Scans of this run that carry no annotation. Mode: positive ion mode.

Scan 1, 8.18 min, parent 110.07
m/z, Int.
77.999, 251
85.007, 20
87.005, 1000
90.948, 32
96.010, 59
110.072, 347

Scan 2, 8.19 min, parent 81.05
m/z, Int.
79.055, 1000
81.053, 539

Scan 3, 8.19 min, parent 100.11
m/z, Int.
79.000, 20
79.997, 52
82.074, 28
83.086, 844
88.005, 495
89.003, 1000
97.010, 146
98.008, 354
100.113, 257

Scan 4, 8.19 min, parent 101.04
m/z, Int.
83.050, 1000
84.045, 26
84.082, 40
84.090, 120
89.003, 750
90.001, 313
98.008, 271
99.007, 101

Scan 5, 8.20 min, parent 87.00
m/z, Int.
87.005, 90
87.045, 236
87.056, 276
87.092, 1000

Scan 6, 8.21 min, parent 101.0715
m/z, Int.
83.050, 738
84.045, 23
84.082, 29
84.090, 119
84.888, 19
89.003, 465
90.001, 226
98.008, 139
99.007, 87
101.071, 1000

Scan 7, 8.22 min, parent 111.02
m/z, Int.
79.000, 48
87.005, 41
88.005, 1000
97.010, 348
106.015, 23

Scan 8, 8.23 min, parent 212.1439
m/z, Int.
91.055, 1000
97.077, 27
120.081, 183
181.101, 128
212.144, 460

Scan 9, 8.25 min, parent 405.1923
m/z, Int.
110.865, 33
193.930, 30
344.101, 126
405.192, 1000

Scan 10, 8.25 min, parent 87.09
m/z, Int.
77.999, 15
87.092, 1000

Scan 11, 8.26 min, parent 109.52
m/z, Int.
77.999, 249
83.061, 22
85.007, 22
86.007, 69
87.005, 1000
90.948, 48
96.010, 63

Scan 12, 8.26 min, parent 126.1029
m/z, Int.
81.046, 30
82.066, 102
83.061, 70
84.056, 38
84.082, 65
85.077, 302
86.010, 15
86.085, 55
96.081, 24
98.072, 27
99.092, 21
102.949, 21
109.077, 385
126.103, 1000

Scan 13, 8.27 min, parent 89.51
m/z, Int.
75.497, 63
77.999, 307
87.005, 1000
87.506, 23

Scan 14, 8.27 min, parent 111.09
m/z, Int.
78.999, 46
88.005, 1000
97.010, 361
111.092, 349

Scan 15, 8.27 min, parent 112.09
m/z, Int.
79.997, 35
85.077, 59
88.005, 36
88.953, 58
89.003, 1000
95.061, 49
98.008, 355
112.087, 800

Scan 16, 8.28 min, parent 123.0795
m/z, Int.
79.055, 49
81.071, 156
82.053, 1000
113.964, 60

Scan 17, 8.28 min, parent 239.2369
m/z, Int.
81.071, 518
83.086, 330
85.102, 584
95.086, 1000
97.102, 190
109.102, 367
111.117, 22
121.959, 20
123.117, 99

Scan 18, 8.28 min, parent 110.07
m/z, Int.
77.999, 167
83.061, 31
87.005, 1000
90.948, 26
96.010, 74
110.072, 726

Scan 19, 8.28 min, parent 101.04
m/z, Int.
80.037, 21
83.050, 1000
84.045, 42
84.082, 45
84.090, 136
89.003, 689
90.001, 332
98.008, 211
99.006, 134

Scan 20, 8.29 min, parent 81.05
m/z, Int.
76.902, 41
79.055, 1000

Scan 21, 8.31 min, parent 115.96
m/z, Int.
75.027, 349
77.895, 55
92.949, 1000
93.037, 270
98.069, 117

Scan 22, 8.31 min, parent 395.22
m/z, Int.
116.972, 289
158.995, 625
173.011, 930
174.990, 586
177.006, 745
187.027, 433
189.006, 1000
191.021, 286
195.068, 300
203.022, 355
209.084, 396
313.168, 505
331.178, 846
349.190, 299

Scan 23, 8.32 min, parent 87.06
m/z, Int.
85.007, 1000

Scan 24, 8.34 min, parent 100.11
m/z, Int.
79.997, 35
83.086, 708
85.040, 46
88.005, 418
89.003, 1000
97.010, 153
98.008, 335
100.113, 257

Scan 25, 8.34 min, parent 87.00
m/z, Int.
78.000, 1000
85.007, 843

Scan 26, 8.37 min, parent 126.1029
m/z, Int.
81.045, 43
82.066, 85
83.061, 94
84.056, 62
84.069, 15
84.081, 41
85.077, 299
86.085, 85
96.081, 50
98.072, 37
99.092, 52
109.076, 419
115.965, 16
126.103, 1000

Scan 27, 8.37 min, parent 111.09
m/z, Int.
78.999, 42
88.005, 1000
97.010, 366
106.015, 24
111.092, 374

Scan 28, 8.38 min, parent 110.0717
m/z, Int.
77.999, 161
83.061, 38
87.005, 965
90.948, 31
93.045, 24
96.010, 52
110.072, 1000

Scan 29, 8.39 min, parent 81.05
m/z, Int.
79.055, 1000

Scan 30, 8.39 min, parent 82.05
m/z, Int.
80.058, 60
82.049, 207
82.053, 1000

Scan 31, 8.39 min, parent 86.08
m/z, Int.
86.038, 40
86.044, 201
86.061, 1000
86.080, 527
86.085, 278
86.097, 388

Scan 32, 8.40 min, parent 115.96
m/z, Int.
75.027, 309
79.873, 42
80.883, 46
92.949, 1000
93.037, 266
98.069, 48

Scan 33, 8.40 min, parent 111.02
m/z, Int.
79.000, 53
87.005, 36
88.005, 1000
97.010, 336

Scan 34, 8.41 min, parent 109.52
m/z, Int.
77.999, 272
83.061, 32
86.007, 44
87.005, 1000
90.948, 42
93.045, 25
96.010, 57

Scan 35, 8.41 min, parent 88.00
m/z, Int.
77.002, 214
86.007, 1000

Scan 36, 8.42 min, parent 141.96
m/z, Int.
83.061, 26
84.082, 29
90.948, 137
97.969, 62
99.056, 30
100.051, 229
100.087, 226
113.964, 1000
118.943, 28
118.968, 131
125.108, 31
131.975, 170
136.954, 28

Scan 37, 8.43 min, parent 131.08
m/z, Int.
77.999, 58
79.000, 66
85.077, 126
87.005, 219
88.005, 1000
89.941, 23
97.010, 323
107.951, 23
113.964, 126
115.965, 172
116.972, 54

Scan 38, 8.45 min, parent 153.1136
m/z, Int.
85.077, 136
95.050, 90
95.061, 128
97.065, 145
107.086, 90
109.102, 120
110.072, 262
111.080, 118
111.092, 296
112.087, 867
121.028, 76
135.117, 141
136.087, 230
153.114, 1000

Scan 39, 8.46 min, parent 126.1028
m/z, Int.
81.045, 31
82.066, 82
83.061, 76
84.056, 67
84.081, 51
85.040, 13
85.077, 262
86.085, 79
96.081, 27
98.072, 31
99.092, 53
109.076, 372
112.063, 20
126.103, 1000

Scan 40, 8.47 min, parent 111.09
m/z, Int.
79.000, 48
88.005, 1000
97.010, 315
111.092, 619

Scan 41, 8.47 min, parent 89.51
m/z, Int.
75.497, 66
77.999, 275
87.005, 1000
87.506, 28

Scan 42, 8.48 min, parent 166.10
m/z, Int.
84.045, 85
115.965, 191
116.972, 25
124.087, 1000
125.071, 99
138.081, 92
142.967, 222
151.076, 25
166.098, 650

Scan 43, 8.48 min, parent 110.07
m/z, Int.
78.000, 100
83.061, 27
87.005, 552
93.045, 24
96.010, 46
110.072, 1000

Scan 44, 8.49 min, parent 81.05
m/z, Int.
79.055, 1000

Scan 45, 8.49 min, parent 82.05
m/z, Int.
80.058, 112
82.049, 432
82.053, 1000

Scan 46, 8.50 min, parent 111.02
m/z, Int.
78.999, 49
83.061, 23
84.082, 21
87.005, 29
88.005, 1000
94.065, 40
97.010, 439

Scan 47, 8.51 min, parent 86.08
m/z, Int.
85.076, 93
86.007, 61
86.038, 49
86.044, 226
86.061, 1000
86.080, 790
86.085, 447
86.097, 439

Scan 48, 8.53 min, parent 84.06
m/z, Int.
84.045, 1000
84.056, 136
84.064, 205
84.082, 30

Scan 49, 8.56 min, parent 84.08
m/z, Int.
84.045, 1000
84.056, 142
84.064, 207
84.081, 26

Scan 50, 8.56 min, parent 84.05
m/z, Int.
84.045, 1000
84.056, 154
84.064, 231
84.081, 29

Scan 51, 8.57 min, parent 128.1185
m/z, Int.
84.056, 33
85.040, 29
85.077, 341
86.061, 44
86.072, 20
111.092, 1000
128.118, 165

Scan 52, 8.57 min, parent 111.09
m/z, Int.
79.000, 40
83.061, 17
84.081, 21
88.005, 801
94.066, 30
96.069, 18
97.010, 252
111.092, 1000

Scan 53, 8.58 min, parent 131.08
m/z, Int.
79.000, 26
85.077, 464
87.005, 83
88.005, 1000
89.941, 43
97.010, 302
98.048, 31
107.951, 48
113.964, 25
115.964, 183
121.966, 22
131.081, 29

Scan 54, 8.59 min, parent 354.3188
m/z, Int.
75.027, 552
77.006, 580
79.022, 421
93.037, 491
95.016, 1000
99.063, 124
107.053, 185
117.073, 923
131.089, 996
135.084, 180
145.104, 187
147.084, 235
149.099, 123
313.293, 239

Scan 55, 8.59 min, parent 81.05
m/z, Int.
79.055, 1000

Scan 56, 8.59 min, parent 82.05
m/z, Int.
81.046, 249
82.049, 333
82.053, 1000
82.066, 680

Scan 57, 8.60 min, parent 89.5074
m/z, Int.
75.497, 70
77.999, 272
87.005, 1000
87.506, 29

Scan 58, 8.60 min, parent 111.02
m/z, Int.
79.000, 42
83.061, 22
84.081, 25
87.004, 21
88.005, 1000
94.066, 59
97.010, 340

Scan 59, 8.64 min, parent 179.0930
m/z, Int.
95.061, 155
110.072, 41
120.056, 20
136.087, 31
137.082, 1000
138.103, 41
161.082, 38
162.103, 32
179.093, 207

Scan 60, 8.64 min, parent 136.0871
m/z, Int.
83.061, 57
93.045, 22
95.061, 443
96.069, 181
107.061, 18
109.012, 29
109.077, 319
119.061, 47
136.087, 1000

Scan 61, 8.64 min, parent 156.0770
m/z, Int.
97.076, 42
98.048, 265
98.097, 40
110.072, 1000
111.092, 31
112.087, 30
113.108, 25
113.964, 35
114.067, 103
115.106, 26
123.080, 35
139.074, 237
139.123, 39
156.079, 25

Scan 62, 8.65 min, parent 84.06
m/z, Int.
84.045, 1000
84.056, 187
84.064, 251
84.081, 38

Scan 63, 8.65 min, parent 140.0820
m/z, Int.
81.045, 54
82.066, 42
95.061, 35
97.076, 109
98.072, 1000
98.097, 47
99.056, 246
99.092, 50
112.087, 31
116.972, 262
122.072, 482
123.056, 47
123.092, 87
140.082, 487

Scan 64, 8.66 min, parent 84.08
m/z, Int.
84.045, 1000
84.056, 219
84.064, 269
84.081, 36

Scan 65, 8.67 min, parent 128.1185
m/z, Int.
83.086, 22
84.056, 39
85.040, 40
85.077, 340
86.061, 49
111.092, 1000
128.118, 196

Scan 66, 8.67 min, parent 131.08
m/z, Int.
79.000, 96
85.077, 534
87.005, 132
88.005, 1000
89.941, 46
97.010, 336
98.048, 87
103.055, 29
107.951, 42
113.964, 102
115.964, 194
116.972, 28
121.967, 28

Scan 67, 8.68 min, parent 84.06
m/z, Int.
84.045, 1000
84.056, 250
84.064, 313

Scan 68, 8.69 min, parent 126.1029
m/z, Int.
81.045, 35
82.066, 48
83.061, 49
84.056, 78
84.069, 15
84.082, 46
85.077, 209
86.085, 61
96.081, 34
98.072, 24
99.092, 25
109.076, 251
111.079, 13
126.103, 1000

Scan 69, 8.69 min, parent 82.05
m/z, Int.
80.058, 38
82.049, 448
82.053, 1000

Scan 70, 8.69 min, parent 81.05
m/z, Int.
79.055, 1000

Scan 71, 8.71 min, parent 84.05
m/z, Int.
84.045, 1000
84.056, 268
84.064, 294

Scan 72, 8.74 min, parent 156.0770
m/z, Int.
97.077, 40
98.048, 242
98.097, 78
110.072, 1000
112.087, 23
113.108, 21
113.964, 27
114.066, 95
123.080, 20
139.074, 235
139.123, 33
156.079, 25

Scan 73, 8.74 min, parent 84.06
m/z, Int.
84.045, 1000
84.056, 286
84.064, 260
84.081, 43

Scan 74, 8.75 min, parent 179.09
m/z, Int.
95.061, 187
110.072, 32
120.056, 46
137.082, 1000
138.103, 30
161.082, 33
162.103, 33
179.093, 177

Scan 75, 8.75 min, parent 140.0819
m/z, Int.
81.046, 53
82.066, 52
83.025, 26
97.077, 110
98.072, 1000
99.056, 197
99.092, 77
116.972, 141
122.072, 489
123.056, 63
123.092, 88
140.082, 487

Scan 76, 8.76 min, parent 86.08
m/z, Int.
77.088, 22
78.957, 20
86.080, 1000

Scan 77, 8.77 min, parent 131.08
m/z, Int.
79.000, 33
85.077, 1000
88.005, 409
89.941, 54
97.010, 104
98.048, 114
107.951, 55
113.071, 35
114.056, 33
115.942, 27
115.964, 31
131.082, 26

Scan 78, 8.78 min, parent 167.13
m/z, Int.
85.077, 31
107.086, 28
109.077, 97
111.092, 38
112.088, 25
124.087, 65
125.083, 1000
126.103, 43
149.023, 46
150.103, 148
167.129, 201

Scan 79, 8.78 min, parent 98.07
m/z, Int.
78.000, 47
81.045, 178
81.070, 6
83.057, 7
83.061, 8
87.005, 183
90.949, 12
98.072, 1000

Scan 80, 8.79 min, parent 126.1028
m/z, Int.
81.045, 23
82.066, 90
83.061, 68
84.056, 99
84.069, 23
84.081, 59
85.077, 299
86.084, 109
96.081, 55
97.077, 21
98.072, 28
99.092, 41
109.076, 422
126.103, 1000

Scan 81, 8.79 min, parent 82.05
m/z, Int.
75.883, 47
82.049, 635
82.053, 1000

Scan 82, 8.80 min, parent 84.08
m/z, Int.
84.045, 1000
84.056, 331
84.064, 301
84.081, 56

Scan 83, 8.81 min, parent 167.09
m/z, Int.
85.077, 31
98.072, 31
109.076, 92
124.087, 46
125.082, 1000
126.103, 39
138.102, 22
149.024, 44
150.103, 103
167.093, 211

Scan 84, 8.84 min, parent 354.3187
m/z, Int.
75.027, 516
77.006, 495
79.022, 505
93.037, 502
95.017, 1000
99.063, 158
107.053, 164
117.073, 966
121.068, 162
131.089, 933
135.084, 166
145.105, 191
147.084, 321
313.294, 213

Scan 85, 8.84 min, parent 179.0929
m/z, Int.
95.061, 162
110.072, 25
120.056, 35
137.082, 1000
161.082, 28
162.103, 22
179.093, 180

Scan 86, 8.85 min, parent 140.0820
m/z, Int.
81.045, 48
82.066, 48
83.061, 22
97.077, 97
98.072, 1000
99.056, 241
99.092, 68
111.092, 31
112.087, 29
116.972, 117
122.072, 459
123.055, 55
123.092, 97
140.082, 489

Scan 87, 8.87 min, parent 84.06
m/z, Int.
83.061, 6
84.045, 1000
84.056, 498
84.064, 471
84.081, 99

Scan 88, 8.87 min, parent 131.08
m/z, Int.
78.999, 30
85.077, 1000
87.005, 38
88.005, 413
89.940, 35
97.010, 48
98.048, 59
107.951, 33
115.965, 41
121.967, 40

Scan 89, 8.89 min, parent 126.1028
m/z, Int.
81.045, 16
82.066, 84
83.061, 70
84.056, 173
84.082, 57
85.077, 323
86.084, 81
96.081, 64
98.072, 28
99.092, 41
109.076, 486
111.056, 14
111.079, 13
126.103, 1000

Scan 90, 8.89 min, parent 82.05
m/z, Int.
81.045, 387
82.049, 523
82.053, 978
82.066, 1000

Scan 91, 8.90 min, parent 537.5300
m/z, Int.
281.295, 240
282.279, 1000
299.306, 144

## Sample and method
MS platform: Q Exactive
Study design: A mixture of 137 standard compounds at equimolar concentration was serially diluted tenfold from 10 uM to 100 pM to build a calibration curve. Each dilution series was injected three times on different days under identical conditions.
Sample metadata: material: mixture of 137 standard compounds; method: Q Exactive; run type: standard; dose: 1 uM
Data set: 137 Standarts QE No Background
Keywords: Calibration Curve, 137 Standards
